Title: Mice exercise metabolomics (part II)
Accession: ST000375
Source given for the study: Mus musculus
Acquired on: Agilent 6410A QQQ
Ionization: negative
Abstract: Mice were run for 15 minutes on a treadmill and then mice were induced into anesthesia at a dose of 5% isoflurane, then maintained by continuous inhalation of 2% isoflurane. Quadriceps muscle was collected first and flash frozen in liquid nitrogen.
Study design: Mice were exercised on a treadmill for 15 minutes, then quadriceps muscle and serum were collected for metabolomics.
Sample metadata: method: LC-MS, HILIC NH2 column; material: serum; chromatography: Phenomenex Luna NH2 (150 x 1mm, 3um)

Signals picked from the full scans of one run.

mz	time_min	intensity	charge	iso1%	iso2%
338.995	21.03	1.1e3	-	-	-
274.885	21.03	1.0e3	-	-	-
219.847	21.03	9.9e2	-	-	-
248.046	21.03	7.0e2	-	-	-
196.906	21.04	1.3e3	-	-	-
289.912	21.04	1.2e3	-	-	-
268.905	21.04	7.8e2	-	-	-
193.056	21.04	6.6e2	-	-	-
199.808	21.06	1.3e3	-	-	-
477.265	21.06	8.6e2	-	-	-
184.988	21.06	7.6e2	-	-	-
276.934	21.08	9.7e2	-	-	-
290.912	21.08	9.0e2	-	-	-
212.935	21.08	7.5e2	-	-	-
293.895	21.09	7.0e2	-	-	-
272.887	21.11	1.7e3	-	-	-
157.126	21.11	1.5e3	-	-	-
116.964	21.11	7.7e2	-	-	-
230.918	21.11	6.7e2	-	-	-
134.898	21.13	9.4e2	-	-	-
331.922	21.13	8.3e2	-	-	-
195.816	21.14	1.8e3	-	-	-
259.925	21.14	1.4e3	-	-	-
276.937	21.14	1.0e3	-	-	-
488.286	21.14	7.9e2	-	-	-
329.926	21.16	7.3e2	-	-	-
256.239	21.16	6.7e2	-	-	-
311.909	21.18	1.4e3	-	-	-
143.110	21.18	1.0e3	-	-	-
198.957	21.19	1.6e3	-	-	-
156.949	21.19	9.5e2	-	-	-
407.044	21.19	8.4e2	-	-	-
294.892	21.19	6.8e2	-	-	-
350.864	21.21	7.3e2	-	-	-
417.534	21.21	7.3e2	-	-	-
337.901	21.23	1.8e3	-	-	-
814.090	21.23	1.1e3	-	-	-
257.821	21.26	1.2e3	-	-	-
338.990	21.26	9.0e2	-	-	-
501.266	21.26	7.0e2	-	-	-
195.812	21.28	1.9e3	-	-	-
366.889	21.28	1.3e3	-	-	-
143.107	21.28	1.0e3	-	-	-
160.843	21.29	1.3e3	-	-	-
503.275	21.29	9.6e2	1	51	-
329.922	21.29	7.0e2	-	-	-
477.261	21.29	7.0e2	-	-	-
260.918	21.31	8.8e2	-	-	-
365.890	21.31	7.8e2	-	-	-
156.947	21.33	7.9e2	-	-	-
299.821	21.34	1.2e3	-	-	-
209.938	21.38	1.9e3	-	-	-
191.025	21.38	1.8e3	-	-	-
442.016	21.38	1.3e3	-	-	-
290.907	21.38	8.2e2	-	-	-
365.895	21.38	6.6e2	-	-	-
214.917	21.39	1.7e3	-	-	-
194.914	21.39	1.2e3	-	-	-
332.922	21.41	1.0e3	-	-	-
198.959	21.41	9.9e2	-	-	-
261.061	21.41	9.6e2	-	-	-
285.104	21.41	8.0e2	-	-	-
160.845	21.43	1.5e3	-	-	-
255.825	21.43	1.4e3	-	-	-
219.850	21.43	8.0e2	-	-	-
294.890	21.43	6.7e2	-	-	-
503.279	21.44	1.3e3	-	-	-
259.922	21.44	1.3e3	-	-	-
414.880	21.44	1.1e3	-	-	-
289.912	21.44	9.9e2	-	-	-
248.976	21.48	1.4e3	-	-	-
276.934	21.48	1.2e3	-	-	-
268.905	21.48	1.2e3	-	-	-
329.925	21.48	7.8e2	-	-	-
193.054	21.51	8.3e2	-	-	-
487.282	21.53	1.5e3	-	-	-
208.072	21.53	6.5e2	-	-	-
314.908	21.54	2.0e3	-	-	-
157.127	21.54	1.7e3	-	-	-
366.892	21.54	1.4e3	-	-	-
176.050	21.54	1.3e3	-	-	-
380.908	21.54	1.1e3	-	-	-
257.824	21.56	1.5e3	-	-	-
259.926	21.56	1.3e3	-	-	-
249.042	21.56	1.2e3	-	-	-
433.299	21.56	8.5e2	-	-	-
156.951	21.56	8.2e2	-	-	-
174.958	21.59	1.9e3	-	-	-
289.916	21.59	9.9e2	-	-	-
290.911	21.59	9.5e2	-	-	-
372.976	21.61	1.1e3	-	-	-
395.871	21.61	9.2e2	-	-	-
500.840	21.61	8.0e2	-	-	-
352.859	21.62	9.0e2	-	-	-
158.927	21.66	1.4e3	-	-	-
408.017	21.66	1.2e3	-	-	-
442.021	21.66	1.1e3	-	-	-
193.058	21.66	7.5e2	-	-	-
294.892	21.66	7.0e2	-	-	-
521.009	21.68	1.4e3	-	-	-
